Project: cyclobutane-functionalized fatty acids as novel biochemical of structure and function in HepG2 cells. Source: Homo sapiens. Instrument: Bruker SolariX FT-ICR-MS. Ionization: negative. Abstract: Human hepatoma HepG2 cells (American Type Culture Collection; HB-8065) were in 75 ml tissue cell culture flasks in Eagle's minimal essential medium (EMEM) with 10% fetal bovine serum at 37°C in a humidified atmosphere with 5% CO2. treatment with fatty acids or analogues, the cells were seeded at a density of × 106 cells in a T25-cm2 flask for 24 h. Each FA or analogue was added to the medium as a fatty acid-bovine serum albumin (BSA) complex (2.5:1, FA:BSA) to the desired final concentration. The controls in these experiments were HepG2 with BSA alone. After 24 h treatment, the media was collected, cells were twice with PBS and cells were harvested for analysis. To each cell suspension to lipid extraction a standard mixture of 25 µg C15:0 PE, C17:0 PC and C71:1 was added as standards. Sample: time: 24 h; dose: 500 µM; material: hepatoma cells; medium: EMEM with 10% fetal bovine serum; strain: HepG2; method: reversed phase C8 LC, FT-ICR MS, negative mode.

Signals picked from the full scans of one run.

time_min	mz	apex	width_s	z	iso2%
0.16	650.981	7.1e4	8	-	-
1.02	671.067	7.9e4	11	-	-
1.32	827.080	1.2e5	24	-	-
2.36	827.081	8.2e4	13	-	-
2.57	671.067	1.0e5	28	-	-
2.59	827.082	1.0e5	19	-	-
3.30	827.084	1.0e5	16	-	-
3.80	650.614	6.3e4	6	-	-
3.93	827.082	1.1e5	21	-	-
4.22	671.067	1.2e5	12	-	-
4.43	827.082	9.9e4	7	-	-
4.51	671.066	1.2e5	5	-	-
5.07	827.079	1.1e5	15	-	-
5.10	671.067	1.1e5	4	-	-
5.47	649.178	7.2e4	7	-	-
5.90	649.168	7.5e4	8	-	-
6.16	671.067	7.8e4	15	-	-
6.31	649.082	8.5e4	9	-	-
6.45	671.067	9.7e4	13	-	-
6.50	649.107	8.8e4	7	-	-
6.89	827.082	8.9e4	11	-	-
7.17	649.266	9.3e4	5	-	-
7.39	827.081	9.5e4	10	-	-
8.05	827.081	9.2e4	13	-	-
8.11	671.067	1.3e5	13	-	-
8.19	649.393	6.1e4	7	-	-
8.95	827.082	1.1e5	12	-	-
8.99	671.067	1.0e5	8	-	-
9.08	827.083	1.1e5	14	-	-
9.74	827.081	1.1e5	12	-	-
9.83	671.067	1.3e5	12	-	-
10.16	671.066	1.2e5	6	-	-
10.23	827.083	1.2e5	28	-	-
10.50	671.067	1.1e5	25	-	-
10.66	827.082	1.0e5	17	-	-
10.90	671.068	1.0e5	19	-	-
11.26	827.082	1.2e5	29	-	-
11.35	447.128	8.7e4	7	-	-
11.86	827.082	1.3e5	70	-	-
12.46	758.028	9.0e4	9	-	-
12.65	423.147	1.2e5	11	-	-
12.67	475.203	1.3e5	16	-	-
12.68	807.320	9.2e4	7	-	-
12.70	431.184	8.5e4	10	-	-
12.70	143.731	6.7e4	7	-	-
12.98	671.067	1.1e5	42	-	-
12.99	806.571	8.7e4	8	-	-
13.14	671.067	9.8e4	16	-	-
13.43	671.067	1.2e5	14	-	-
13.73	827.081	9.7e4	11	-	-
13.79	447.305	8.1e4	14	-	-
13.89	671.067	1.3e5	16	-	-
13.95	437.285	1.0e5	13	-	-
14.34	955.553	1.1e5	9	-	-
14.37	671.067	1.1e5	14	-	-
14.40	279.161	9.1e4	6	-	-
14.49	824.487	1.4e5	17	-	-
14.58	671.067	1.3e5	25	-	-
14.70	309.171	1.3e5	13	-	-
15.01	353.197	1.1e5	16	-	-
15.13	573.321	1.0e5	9	-	-
15.14	529.296	9.6e4	11	-	-
15.17	461.320	6.7e4	5	-	-
15.50	671.067	1.1e5	33	-	-
15.59	827.081	9.2e4	7	-	-
15.73	293.177	7.2e4	9	-	-
15.74	367.212	9.8e4	8	-	-
15.77	671.066	1.0e5	12	-	-
15.99	827.082	1.3e5	30	-	-
16.04	543.311	1.3e5	11	-	-
16.05	587.336	1.2e5	13	-	-
16.07	631.361	9.2e4	9	-	-
16.14	671.069	1.1e5	12	-	-
16.14	450.256	9.1e4	8	-	-
16.22	857.651	1.3e5	5	-	-
16.29	804.555	1.1e5	12	-	-
16.31	981.097	1.0e5	6	-	-
16.32	220.178	8.4e4	7	-	-
16.35	300.203	1.1e5	15	-	-
16.38	858.654	7.7e4	11	-	-
16.50	827.081	9.8e4	26	-	-
16.53	808.576	9.1e4	10	-	-
17.06	827.082	1.1e5	7	-	-
17.09	538.306	9.6e4	15	-	-
17.24	827.082	1.2e5	15	-	-
17.25	833.587	1.2e5	53	-	-
17.31	808.576	9.2e4	4	-	-
17.47	827.084	7.6e4	4	-	-
17.62	858.652	8.3e4	7	-	-
17.65	808.576	1.0e5	15	-	-
17.89	827.082	1.2e5	24	-	-
17.95	671.067	1.3e5	108	-	-
18.10	827.083	9.3e4	7	-	-
18.49	804.554	9.2e4	9	-	-
18.49	650.017	7.8e4	6	-	-
18.68	857.652	8.1e4	7	-	-
18.71	268.874	5.6e4	4	-	-
18.76	806.550	8.5e4	13	-	-
18.82	827.080	1.1e5	23	-	-
18.92	804.554	1.2e5	23	-	-
19.19	858.600	9.3e4	11	-	-
19.31	806.550	1.1e5	26	-	-
19.33	831.637	8.1e4	7	-	-
19.42	805.558	7.3e4	6	-	-
19.43	268.874	7.6e4	37	-	-
19.46	803.608	7.1e4	7	-	-
19.54	806.590	1.1e5	15	-	-
19.64	827.082	1.4e5	56	-	-
19.64	397.270	7.7e4	4	-	-
19.69	567.339	1.3e5	32	-	-
19.70	858.601	8.0e4	8	-	-
19.79	857.650	1.3e5	65	-	-
19.85	1016.789	1.1e5	5	-	-
19.99	831.638	1.2e5	16	-	-
19.99	805.559	8.9e4	6	-	-
20.05	650.786	8.2e4	13	-	-
20.08	282.250	1.1e5	17	-	-
20.08	806.590	9.4e4	6	-	-
20.14	563.495	7.2e4	4	-	-
20.22	858.598	1.2e5	18	-	-
20.24	268.874	8.5e4	111	-	-
20.28	671.067	1.1e5	39	-	-
20.31	831.636	8.0e4	8	-	-
20.36	857.651	1.4e5	45	-	-
20.49	403.302	1.4e5	18	-	-
20.54	858.598	1.1e5	28	-	-
20.55	831.636	1.2e5	21	-	-
20.58	806.590	1.3e5	5	-	-
20.69	848.521	8.3e4	9	-	-
20.73	806.550	1.3e5	58	-	-
20.81	806.590	9.9e4	9	-	-
20.82	669.444	1.3e5	9	-	-
20.93	806.550	1.0e5	13	-	-
21.00	858.597	1.4e5	19	-	-
21.06	805.556	9.1e4	19	-	-
21.21	650.354	6.6e4	10	-	-
21.27	857.651	9.1e4	6	-	-
21.32	589.506	1.1e5	5	-	-
21.47	806.590	1.2e5	13	-	-
21.51	806.550	1.2e5	17	-	-
21.53	798.508	1.3e5	15	-	-
21.53	858.654	8.1e4	11	-	-
21.56	858.599	1.2e5	15	-	-
21.63	806.550	1.0e5	5	-	-
21.80	492.338	6.4e4	5	-	-
21.93	711.467	1.3e5	11	-	-
21.93	148.641	1.2e5	14	-	-
21.94	595.525	8.7e4	10	-	-
21.96	971.783	8.5e4	11	-	-
22.02	655.574	1.2e5	13	1	-
22.02	596.536	9.1e4	8	-	-
22.17	731.157	8.1e4	7	-	-
22.30	858.600	1.2e5	5	-	-
22.38	671.067	1.3e5	14	-	-
22.44	268.874	7.7e4	21	-	-
22.48	798.508	1.2e5	26	-	-
22.51	722.480	1.1e5	9	-	-
22.54	671.067	7.1e4	7	-	-
22.62	311.293	1.1e5	11	-	-
22.68	867.494	1.1e5	8	-	-
22.84	825.525	1.1e5	9	-	-
22.99	821.513	1.2e5	5	-	-
23.02	745.532	1.1e5	9	-	-
23.04	805.466	9.9e4	8	-	-
23.08	793.482	1.2e5	11	-	-
23.14	273.183	6.5e4	5	-	-
23.27	805.172	1.0e5	7	-	-
23.29	824.522	1.2e5	21	-	-
23.32	745.532	1.3e5	24	-	-
23.32	845.510	1.2e5	7	-	-
23.32	719.517	8.2e4	15	-	-
23.39	750.502	1.0e5	7	-	-
23.42	258.186	7.3e4	17	-	-
23.50	774.491	9.9e4	14	-	-
23.53	827.082	1.3e5	191	-	-
23.57	808.577	1.1e5	15	-	-
23.59	877.553	1.3e5	14	-	-
23.63	771.498	1.1e5	14	-	-
23.63	827.081	8.8e4	4	-	-
23.63	735.462	8.2e4	7	-	-
23.75	441.777	1.2e5	10	2	-
23.75	951.491	1.1e5	7	-	-
23.78	808.483	1.3e5	10	-	-
23.78	808.576	1.2e5	20	-	-
23.80	833.473	1.4e5	14	-	-
23.80	668.252	1.3e5	9	-	-
23.81	877.553	1.3e5	26	-	-
23.81	277.850	7.4e4	8	-	-
23.86	824.522	9.1e4	6	-	-
23.89	277.515	8.6e4	11	-	-
23.92	719.471	6.8e4	11	-	-
23.93	833.516	1.0e5	11	-	-
24.01	756.464	1.1e5	16	-	-
24.04	833.588	9.1e4	8	-	-
24.08	734.536	1.3e5	36	-	-
24.13	762.510	1.1e5	14	-	-
24.16	776.514	9.4e4	10	-	-
24.17	671.067	8.6e4	9	-	-
24.17	260.842	5.7e4	11	-	-
24.20	808.472	1.0e5	11	-	-
